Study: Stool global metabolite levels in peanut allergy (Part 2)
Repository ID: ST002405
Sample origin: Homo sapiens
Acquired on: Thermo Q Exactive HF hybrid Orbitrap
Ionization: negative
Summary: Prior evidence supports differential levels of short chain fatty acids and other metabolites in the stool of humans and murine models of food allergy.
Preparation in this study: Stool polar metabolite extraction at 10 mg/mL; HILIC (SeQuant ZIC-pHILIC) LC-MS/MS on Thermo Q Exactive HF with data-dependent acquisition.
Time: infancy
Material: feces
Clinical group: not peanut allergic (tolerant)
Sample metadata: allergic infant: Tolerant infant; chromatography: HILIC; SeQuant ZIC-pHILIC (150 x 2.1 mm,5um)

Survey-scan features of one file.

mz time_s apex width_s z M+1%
307.130 170 1.9e5 14 2 31
309.280 170 1.6e5 15 - -
307.264 170 1.4e5 14 1 23
339.233 170 1.3e5 12 - -
115.076 170 9.9e4 22 - -
121.029 170 9.7e4 6 - -
309.146 170 8.6e4 15 2 41
417.337 170 8.6e4 12 - -
497.258 170 6.6e4 16 - -
321.174 170 5.2e4 9 - -
85.999 170 4.2e4 6 - -
258.191 170 4.0e4 12 - -
289.130 171 3.5e5 16 - -
267.233 171 3.4e5 16 1 17
248.125 171 3.3e5 17 2 36
294.104 171 2.5e5 14 2 24
326.188 171 2.5e5 15 - -
314.119 171 2.1e5 16 2 24
317.143 171 1.7e5 40 - -
393.174 171 1.6e5 14 - -
324.132 171 1.4e5 27 - -
331.264 171 1.4e5 17 - -
308.119 171 1.3e5 19 2 23
273.080 171 1.3e5 14 - -
403.285 171 1.2e5 16 1 24
114.935 171 9.9e4 50 - -
445.369 171 9.1e4 10 - -
553.320 171 9.0e4 17 - -
310.135 171 8.6e4 15 - -
267.151 171 8.4e4 14 - -
241.217 171 7.9e4 11 - -
409.169 171 7.3e4 14 - -
306.174 171 6.6e4 8 - -
283.137 171 5.7e4 9 - -
409.311 171 5.5e4 10 - -
394.332 171 5.0e4 12 - -
290.127 171 4.7e4 4 - -
323.626 171 4.6e4 11 - -
291.627 171 4.5e4 8 - -
307.691 171 4.2e4 9 - -
129.091 171 4.1e4 12 - -
555.336 172 1.5e5 16 - -
317.125 172 1.2e5 18 - -
268.204 172 1.1e5 16 - -
475.342 172 9.6e4 14 - -
101.060 172 9.6e4 32 - -
316.117 172 9.6e4 16 - -
374.245 172 9.1e4 18 - -
302.119 172 8.4e4 16 - -
461.364 172 7.7e4 16 - -
297.167 172 6.5e4 14 - -
299.351 172 5.2e4 14 - -
303.628 172 4.2e4 6 - -
542.324 172 4.1e4 14 - -
345.243 172 4.1e4 9 - -
309.207 174 2.6e5 18 - -
225.186 174 2.5e5 14 - -
335.223 174 1.6e5 16 - -
555.300 174 1.5e5 19 - -
597.357 174 1.4e5 16 - -
267.133 174 1.3e5 16 - -
281.336 174 1.2e5 14 - -
499.310 174 1.1e5 14 - -
297.118 174 1.0e5 8 - -
251.201 174 1.0e5 11 - -
322.117 174 9.0e4 16 - -
321.243 174 8.7e4 9 - -
289.120 174 7.5e4 17 - -
441.195 174 7.2e4 11 - -
339.290 174 6.3e4 14 - -
611.401 174 5.8e4 11 - -
255.308 174 5.5e4 16 - -
669.442 174 4.6e4 8 - -
247.135 176 3.4e5 14 2 24
491.338 176 2.8e5 14 1 28
511.273 176 2.5e5 20 1 31
426.195 176 2.4e5 13 - -
100.985 176 2.1e5 20 - -
315.628 176 2.1e5 14 - -
293.212 176 1.9e5 14 - -
298.275 176 1.6e5 14 - -
322.275 176 1.5e5 13 - -
337.238 176 1.4e5 16 - -
328.162 176 1.4e5 12 - -
256.123 176 1.4e5 17 - -
276.157 176 1.2e5 26 - -
361.238 176 1.1e5 10 - -
447.348 176 1.1e5 12 - -
240.675 176 1.1e5 22 - -
477.359 176 1.0e5 10 - -
284.136 176 9.9e4 16 - -
411.034 176 9.5e4 10 - -
326.307 176 9.0e4 11 - -
278.606 176 8.8e4 10 - -
319.228 176 8.7e4 13 - -
571.331 176 8.6e4 22 - -
235.170 176 8.0e4 15 - -
301.112 176 7.3e4 14 - -
262.141 176 7.2e4 11 - -
365.143 176 7.2e4 9 - -
433.296 176 6.7e4 6 - -
399.221 176 6.7e4 11 - -
359.223 176 6.7e4 13 - -
317.133 176 6.2e4 21 - -
285.144 177 3.1e5 16 2 40
266.189 177 1.9e5 19 2 51
267.127 177 1.6e5 12 - -
569.315 177 1.5e5 8 - -
297.629 177 1.4e5 17 - -
223.170 177 1.4e5 8 - -
442.190 177 1.2e5 14 - -
246.128 177 9.8e4 16 - -
567.300 177 9.8e4 13 - -
307.644 177 9.5e4 8 - -
513.252 177 9.2e4 16 - -
473.185 177 8.9e4 13 - -
303.127 177 8.6e4 17 - -
338.197 177 8.0e4 16 - -
285.243 177 8.0e4 13 - -
289.632 177 8.0e4 17 - -
509.258 177 7.2e4 7 - -
277.181 177 7.1e4 10 - -
238.011 177 7.0e4 12 - -
324.634 177 7.0e4 13 - -
260.176 177 6.5e4 14 - -
433.332 177 6.1e4 19 - -
575.432 177 5.2e4 8 - -
227.616 177 5.2e4 8 - -
369.174 179 3.4e5 14 - -
214.112 179 2.5e5 13 - -
293.176 179 2.4e5 12 - -
254.189 179 2.4e5 21 2 38
275.149 179 2.2e5 12 - -
197.154 179 2.0e5 12 - -
527.268 179 1.9e5 18 - -
282.138 179 1.9e5 30 2 39
363.192 179 1.8e5 13 - -
240.127 179 1.6e5 13 - -
477.322 179 1.5e5 33 - -
479.338 179 1.3e5 25 - -
230.160 179 1.3e5 19 - -
347.222 179 1.1e5 8 - -
481.354 179 1.0e5 10 - -
274.141 179 1.0e5 18 - -
261.133 179 1.0e5 16 - -
269.212 179 9.0e4 13 - -
281.143 179 8.0e4 7 - -
333.207 179 7.5e4 24 - -
587.325 179 6.3e4 16 - -
266.607 181 3.2e5 11 - -
224.096 181 2.8e5 18 2 42
545.279 181 2.7e5 23 1 32
308.652 181 2.6e5 14 2 45
253.181 181 2.5e5 19 2 36
380.176 181 2.5e5 13 - -
239.120 181 2.5e5 16 - -
515.269 181 2.2e5 18 1 36
266.140 181 2.2e5 13 - -
276.202 181 2.0e5 14 - -
523.328 181 2.0e5 21 - -
285.207 181 1.9e5 15 - -
275.131 181 1.7e5 9 - -
493.353 181 1.7e5 21 1 46
507.345 181 1.6e5 13 - -
267.197 181 1.6e5 19 - -
325.140 181 1.4e5 40 - -
247.117 181 1.4e5 27 - -
571.295 181 1.4e5 15 - -
281.131 181 1.3e5 28 - -
323.124 181 1.2e5 25 - -
543.263 181 1.1e5 12 - -
256.642 181 1.1e5 21 - -
381.138 181 1.1e5 10 - -
324.291 181 1.0e5 14 - -
268.141 181 1.0e5 16 - -
311.186 181 1.0e5 16 - -
351.183 181 9.9e4 29 - -
256.131 181 9.8e4 16 - -
351.218 181 9.8e4 26 - -
505.354 181 9.8e4 22 - -
253.117 181 9.7e4 17 - -
507.369 181 8.8e4 19 - -
318.133 181 8.6e4 16 - -
208.094 181 8.4e4 13 - -
249.178 181 8.3e4 13 - -
419.280 181 7.9e4 13 - -
457.246 181 6.8e4 7 - -
411.333 181 6.7e4 11 - -
390.240 181 6.6e4 10 - -
96.232 181 5.8e4 12 - -
252.173 182 3.4e5 23 2 42
507.332 182 3.2e5 16 1 30
175.088 182 3.0e5 13 - -
251.165 182 2.5e5 16 - -
213.086 182 2.4e5 13 - -
509.349 182 1.9e5 16 - -
291.660 182 1.7e5 11 - -
284.154 182 1.5e5 21 - -
265.181 182 1.4e5 16 - -
521.312 182 1.4e5 21 - -
